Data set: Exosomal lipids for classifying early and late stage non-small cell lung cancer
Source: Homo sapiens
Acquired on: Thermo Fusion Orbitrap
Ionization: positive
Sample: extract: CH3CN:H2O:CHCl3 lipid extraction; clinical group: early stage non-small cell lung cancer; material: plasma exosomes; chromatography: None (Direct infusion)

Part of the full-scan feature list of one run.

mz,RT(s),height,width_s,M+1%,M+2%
652.412,219,1.1e6,65,24,-
692.406,219,1.0e6,124,-,-
302.269,219,8.3e5,124,-,-
862.684,219,8.3e5,124,-,-
658.468,219,8.0e5,118,-,-
415.254,219,7.9e5,124,24,-
283.175,219,7.5e5,177,-,-
256.175,219,7.4e5,183,-,-
196.105,219,7.3e5,97,-,-
446.254,219,6.6e5,59,-,-
736.543,219,6.3e5,43,-,-
902.817,219,5.5e5,43,-,-
933.729,219,5.1e5,43,-,-
696.438,219,4.5e5,65,-,-
474.291,219,4.3e5,124,-,-
850.786,219,4.3e5,86,-,-
614.442,219,4.2e5,129,-,-
558.349,219,4.0e5,124,-,-
692.480,219,3.9e5,140,-,-
430.265,219,3.7e5,124,-,-
173.448,219,3.6e5,48,-,-
646.401,219,3.5e5,43,-,-
780.459,219,3.4e5,54,-,-
792.605,219,3.4e5,38,-,-
626.484,219,3.3e5,59,-,-
562.343,219,3.2e5,124,-,-
514.322,219,3.1e5,124,-,-
806.585,219,3.0e5,59,-,-
220.182,219,2.9e5,124,-,-
708.512,219,2.9e5,43,-,-
377.233,219,2.7e5,118,-,-
294.206,219,2.7e5,59,-,-
768.537,219,2.6e5,65,-,-
690.427,219,2.6e5,118,-,-
446.260,219,2.6e5,118,-,-
256.300,219,2.6e5,140,-,-
340.197,219,2.6e5,91,-,-
744.510,219,2.5e5,102,-,-
470.296,219,2.4e5,140,-,-
428.255,219,2.4e5,65,-,-
686.499,219,2.4e5,108,-,-
700.484,219,2.3e5,113,-,-
459.298,219,2.3e5,59,-,-
642.473,219,2.2e5,97,-,-
558.312,219,2.2e5,183,-,-
285.170,219,2.2e5,38,-,-
891.718,219,2.1e5,108,-,-
546.312,219,2.1e5,54,-,-
646.365,219,2.0e5,91,-,-
362.799,219,2.0e5,140,-,-
355.220,219,2.0e5,113,-,-
569.333,219,2.0e5,70,-,-
905.757,219,2.0e5,194,-,-
514.286,219,1.8e5,65,-,-
532.296,219,1.8e5,86,-,-
469.327,219,1.7e5,43,-,-
502.286,219,1.7e5,70,-,-
455.249,219,1.6e5,75,-,-
602.375,224,3.2e5,118,-,-
294.939,224,3.1e5,86,-,-
504.858,224,2.6e5,86,-,-
437.186,224,2.0e5,75,-,-
464.143,224,1.9e5,129,-,-
328.357,224,1.7e5,124,-,-
770.851,224,1.7e5,86,-,-
641.149,224,1.6e5,86,-,-
472.902,224,1.5e5,59,-,-
474.940,224,1.5e5,54,-,-
540.889,230,1.7e5,86,-,-
608.877,230,1.5e5,75,-,-
694.496,235,1.9e6,59,41,-
907.713,235,1.8e6,124,24,-
304.285,235,1.3e6,124,21,-
299.306,235,6.8e5,124,-,-
935.745,235,6.3e5,124,-,-
760.585,235,5.8e5,22,-,-
332.316,235,5.7e5,183,-,-
649.384,235,5.1e5,65,-,-
736.433,235,4.9e5,124,-,-
863.687,235,4.3e5,129,-,-
161.096,235,3.7e5,108,-,-
890.715,235,3.5e5,129,-,-
459.280,235,3.4e5,124,-,-
241.143,235,2.3e5,59,-,-
478.311,235,2.1e5,102,-,-
229.272,235,2.0e5,65,-,-
275.162,235,2.0e5,54,-,-
267.159,235,2.0e5,43,-,-
447.257,235,2.0e5,32,-,-
434.285,235,2.0e5,48,-,-
656.458,235,1.9e5,102,-,-
209.154,235,1.9e5,129,-,-
478.313,235,1.9e5,59,-,-
741.555,235,1.9e5,54,-,-
446.296,235,1.8e5,48,-,-
606.370,235,1.8e5,27,-,-
584.473,235,1.8e5,97,-,-
429.252,235,1.8e5,129,-,-
203.107,235,1.8e5,70,-,-
612.432,235,1.5e5,38,-,-
335.223,235,1.5e5,81,-,-
580.494,235,1.5e5,27,-,-
329.243,235,1.4e5,86,-,-
219.174,241,1.2e7,86,17,-
195.102,241,6.2e6,141,-,-
279.232,241,2.7e6,43,19,-
221.154,241,2.1e6,60,15,-
179.107,241,6.5e5,43,-,-
180.138,241,3.7e5,43,-,-
225.112,241,3.5e5,43,-,-
236.177,241,2.9e5,59,-,-
223.133,241,2.8e5,43,-,-
217.159,241,2.6e5,129,-,-
205.159,241,2.6e5,124,-,-
399.246,241,2.3e5,124,-,-
503.275,241,2.3e5,43,-,-
271.154,241,2.2e5,43,-,-
277.216,241,2.2e5,59,-,-
531.468,241,2.1e5,70,-,-
203.143,241,1.9e5,48,-,-
504.296,241,1.9e5,134,-,-
505.425,241,1.9e5,81,-,-
333.204,241,1.8e5,97,-,-
207.174,241,1.8e5,113,-,-
282.279,241,1.7e5,38,-,-
693.484,241,1.5e5,124,-,-
491.410,241,1.5e5,108,-,-
313.209,241,1.4e5,81,-,-
193.122,246,4.5e6,43,10,-
209.117,246,7.4e5,43,-,-
251.201,246,7.0e5,43,-,-
255.159,246,4.8e5,65,-,-
249.185,246,4.6e5,86,-,-
291.195,246,3.7e5,22,-,-
283.190,246,3.3e5,65,-,-
253.180,246,2.8e5,124,-,-
239.128,246,2.8e5,113,-,-
299.185,246,2.2e5,70,-,-
565.502,246,2.1e5,108,-,-
533.456,246,1.7e5,48,-,-
202.078,263,7.5e5,23,18,-
214.065,263,1.5e3,76,-,-
205.101,263,1.1e3,23,-,-
205.088,263,7.1e2,76,-,-
200.062,268,1.2e3,23,-,-
1204.356,268,1.2e3,47,-,-
202.074,268,9.7e2,76,-,-
201.065,268,6.2e2,41,-,-
446.120,268,5.7e2,29,-,-
201.082,268,3.5e2,76,-,-
190.065,274,1.3e3,76,-,-
205.092,274,1.2e3,76,-,-
202.109,274,6.5e2,41,-,-
219.080,274,6.0e2,76,-,-
1170.395,274,4.1e2,70,-,-
203.081,280,1.3e5,23,8,-
205.097,280,1.9e3,76,-,-
192.093,280,1.3e3,76,-,-
216.081,280,9.7e2,76,-,-
1204.479,280,8.3e2,47,-,-
178.078,280,6.4e2,76,-,-
342.602,280,5.3e2,76,-,-
202.084,280,5.2e2,76,-,-
202.078,286,7.3e5,23,18,2
218.073,286,7.1e2,76,-,-
191.086,286,4.6e2,70,-,-
342.591,286,3.6e2,47,-,-
342.593,286,3.5e2,47,-,-
770.790,286,2.9e2,35,-,-
202.078,292,7.5e5,23,18,2
205.101,292,1.4e3,53,-,-
1204.331,292,8.9e2,35,-,-
1204.422,292,6.5e2,41,-,-
201.640,292,4.7e2,76,-,-
342.575,292,4.6e2,35,-,-
206.104,292,4.3e2,65,-,-
770.798,292,3.4e2,35,-,-
456.090,292,3.3e2,35,-,-
619.339,292,2.8e2,41,-,-
619.370,292,2.4e2,59,-,-
201.070,298,2.6e3,41,-,-
1204.362,298,1.5e3,53,-,-
1204.404,298,1.2e3,35,-,-
1204.446,298,7.7e2,41,-,-
202.083,298,6.2e2,41,-,-
342.569,298,4.7e2,59,-,-
190.078,298,4.4e2,76,-,-
202.184,298,2.9e2,59,-,-
181.089,298,2.6e2,59,-,-
204.093,304,1.1e4,41,-,-
202.083,304,4.5e2,70,-,-
203.085,310,7.2e4,29,-,-
216.076,310,7.0e2,76,-,-
187.365,310,3.5e2,70,-,-
215.068,310,2.5e2,53,-,-
200.062,315,1.6e3,41,-,-
215.073,321,2.5e3,82,-,-
202.080,321,1.9e3,70,-,-
202.109,321,9.3e2,29,-,-
1204.394,321,7.7e2,65,-,-
202.046,321,5.8e2,76,-,-
189.070,327,5.7e3,82,-,-
202.076,327,5.2e3,18,-,-
202.081,327,1.8e3,18,-,-
200.062,327,1.4e3,23,-,-
634.453,350,3.4e6,22,33,-
590.426,350,3.3e6,22,35,-
678.479,350,3.2e6,22,34,-
546.400,350,3.0e6,22,28,-
722.505,350,2.5e6,22,36,-
502.374,350,2.3e6,22,28,-
874.786,350,2.1e6,22,-,-
353.136,350,1.7e6,22,18,-
766.531,350,1.6e6,22,39,13
458.348,350,1.6e6,22,30,-
810.558,350,9.7e5,22,44,-
854.584,350,4.7e5,22,45,-
760.583,350,4.6e5,27,-,-
414.322,350,4.1e5,22,-,-
371.147,350,4.0e5,27,-,-
427.378,350,3.1e5,27,-,-
384.217,350,3.0e5,22,-,-
444.405,350,2.8e5,27,-,-
389.255,350,2.6e5,86,-,-
665.272,350,2.4e5,22,-,-
898.610,350,2.4e5,22,-,-
604.442,350,2.2e5,22,-,-
402.228,350,2.2e5,27,-,-
881.753,350,2.1e5,33,-,-
692.494,350,2.1e5,22,-,-
683.283,350,2.1e5,22,-,-
436.309,350,2.1e5,22,-,-
662.448,350,2.0e5,22,-,-
560.416,350,1.9e5,33,-,-
516.390,350,1.9e5,27,-,-
480.335,350,1.7e5,22,-,-
702.214,350,1.5e5,22,-,-
282.191,350,1.3e5,43,-,-
902.817,356,3.0e5,27,-,-
556.860,356,1.7e5,86,-,-
701.410,356,1.6e5,232,-,-
624.847,356,1.5e5,86,-,-
216.923,356,1.5e5,32,-,-
420.885,356,1.2e5,43,-,-
488.872,361,1.3e5,43,-,-
672.577,361,1.2e5,38,-,-
576.369,361,1.2e5,65,-,-
692.835,361,9.7e4,22,-,-
447.117,361,8.3e4,44,-,-
784.585,366,2.6e5,32,-,-
902.816,388,2.9e5,38,-,-
526.863,393,1.0e5,27,-,-
550.510,393,1.0e5,54,-,-
647.459,399,3.4e5,75,47,-
881.756,399,3.0e5,54,-,-
195.138,399,1.4e5,43,-,-
417.369,399,1.4e5,59,-,-
1338.124,399,1.4e5,210,117,-
598.431,399,1.4e5,97,-,-
249.183,399,1.3e5,237,-,-
703.575,399,1.3e5,59,-,-
700.410,399,1.2e5,48,-,-
906.760,399,1.2e5,86,79,-
371.316,399,1.2e5,167,-,-
920.770,399,1.1e5,27,-,-
573.161,399,1.1e5,81,-,-
853.726,399,1.1e5,70,-,-
878.817,399,1.1e5,48,-,-
469.183,399,1.0e5,54,-,-
902.817,404,3.8e5,32,-,-
434.245,404,3.0e5,70,-,-
428.255,404,2.2e5,151,-,-
653.422,404,1.9e5,140,-,-
807.588,404,1.6e5,172,-,-
722.527,404,1.6e5,118,-,-
610.489,404,1.5e5,32,-,-
278.687,404,1.5e5,91,-,-
587.318,404,1.2e5,54,-,-
568.367,404,1.2e5,113,-,-
961.760,404,1.2e5,81,-,-
625.299,404,1.1e5,124,-,-
459.270,404,1.1e5,70,-,-
337.235,404,1.1e5,156,-,-
684.484,404,1.1e5,134,-,-
904.830,404,1.1e5,75,-,-
699.502,404,1.0e5,134,-,-
170.120,404,9.9e4,156,-,-
216.123,404,9.9e4,75,-,-
654.515,404,9.9e4,59,-,-
228.232,404,9.8e4,59,-,-
394.199,404,9.7e4,48,-,-
566.570,404,9.6e4,48,-,-
252.159,404,9.4e4,59,-,-
499.807,409,1.3e5,43,-,-
222.143,409,1.3e5,65,-,-
469.327,409,1.2e5,97,-,-
644.420,409,1.2e5,145,-,-
529.385,409,1.1e5,65,-,-
696.503,409,9.3e4,43,-,-
1345.937,420,1.0e5,113,-,-
608.877,426,1.7e5,231,-,-
474.940,426,1.4e5,81,-,-
436.870,426,1.3e5,65,-,-
834.601,426,1.3e5,59,-,-
641.149,431,1.3e5,59,-,-
902.816,442,4.3e5,27,-,-
750.559,447,2.7e6,43,51,14
765.578,447,2.6e6,43,23,-
434.245,447,3.1e5,75,-,-
820.637,447,1.9e5,70,-,-
217.084,447,1.8e5,199,-,-
934.732,447,1.8e5,264,-,-
793.609,447,1.6e5,48,-,-
997.603,447,1.5e5,134,-,-
301.329,447,1.4e5,124,-,-
923.789,447,1.4e5,65,-,-
321.315,447,1.3e5,27,-,-
978.658,447,1.2e5,43,-,-
529.385,447,1.1e5,65,-,-
219.174,452,1.2e7,140,-,-
900.801,452,6.4e5,167,-,-
760.585,452,5.5e5,258,-,-
850.786,452,3.1e5,118,-,-
301.205,452,1.9e5,86,-,-
586.378,452,1.7e5,108,-,-
696.475,452,1.6e5,199,-,-
428.251,452,1.6e5,129,-,-
402.212,452,1.6e5,129,-,-
474.285,452,1.5e5,161,-,-
611.322,452,1.5e5,188,-,-
299.162,452,1.5e5,183,-,-
853.726,452,1.5e5,75,-,-
456.405,452,1.4e5,151,-,-
741.554,452,1.4e5,215,-,-
838.838,452,1.4e5,210,-,-
350.207,452,1.4e5,124,-,-
475.295,452,1.4e5,81,-,-
209.117,452,1.4e5,97,-,-
715.429,452,1.4e5,194,-,-
924.801,452,1.4e5,204,-,-
394.257,452,1.3e5,199,-,-
526.863,452,1.3e5,59,-,-
305.172,452,1.3e5,43,-,-
717.404,452,1.3e5,134,-,-
217.159,452,1.3e5,140,-,-
610.184,452,1.3e5,129,-,-
385.776,452,1.3e5,59,-,-
504.296,452,1.3e5,75,-,-
780.552,452,1.2e5,32,-,-
537.165,452,1.2e5,183,-,-
489.304,452,1.2e5,140,-,-
390.249,452,1.2e5,102,-,-
202.107,452,1.2e5,65,-,-
565.299,452,1.2e5,75,-,-
777.483,452,1.1e5,140,-,-
229.272,452,1.1e5,54,-,-
447.257,452,1.1e5,65,-,-
674.672,452,1.1e5,108,-,-
606.367,452,1.1e5,59,-,-
533.457,452,1.0e5,86,-,-
587.318,452,1.0e5,65,-,-
878.817,452,1.0e5,27,-,-
642.618,452,9.9e4,27,-,-
389.257,458,4.1e5,124,-,-
504.389,458,1.3e5,161,-,-
776.599,458,1.1e5,59,-,-
618.379,458,1.1e5,75,-,-
429.248,458,1.1e5,48,-,-
627.385,463,9.3e4,43,-,-
994.726,463,8.8e4,32,-,-
518.404,479,1.0e5,86,-,-
904.831,479,9.7e4,27,-,-
413.196,485,8.5e4,32,-,-
216.123,485,8.4e4,32,-,-
436.870,490,1.6e5,65,-,-
556.860,490,1.2e5,59,-,-
370.355,512,1.6e5,43,-,-
542.927,512,1.3e5,108,-,-
505.425,512,1.3e5,118,-,-
472.902,512,1.2e5,59,-,-
729.425,512,9.3e4,48,-,-
850.786,517,2.8e5,81,-,-
428.255,517,2.3e5,59,-,-
434.245,517,2.1e5,32,-,-
540.889,517,1.4e5,210,-,-
372.105,517,1.3e5,231,-,-
565.299,517,1.2e5,59,-,-
284.295,517,1.1e5,32,-,-
252.166,517,1.0e5,38,-,-
351.243,517,9.3e4,43,-,-
961.760,522,1.1e5,59,-,-
469.183,522,9.5e4,43,-,-
301.205,533,2.1e5,70,-,-
437.186,539,1.5e5,242,-,-
640.833,539,1.5e5,210,-,-
474.940,539,1.4e5,124,-,-
598.431,539,1.2e5,81,-,-
229.272,539,1.1e5,27,-,-
301.329,539,9.9e4,27,-,-
549.304,544,9.7e4,59,-,-
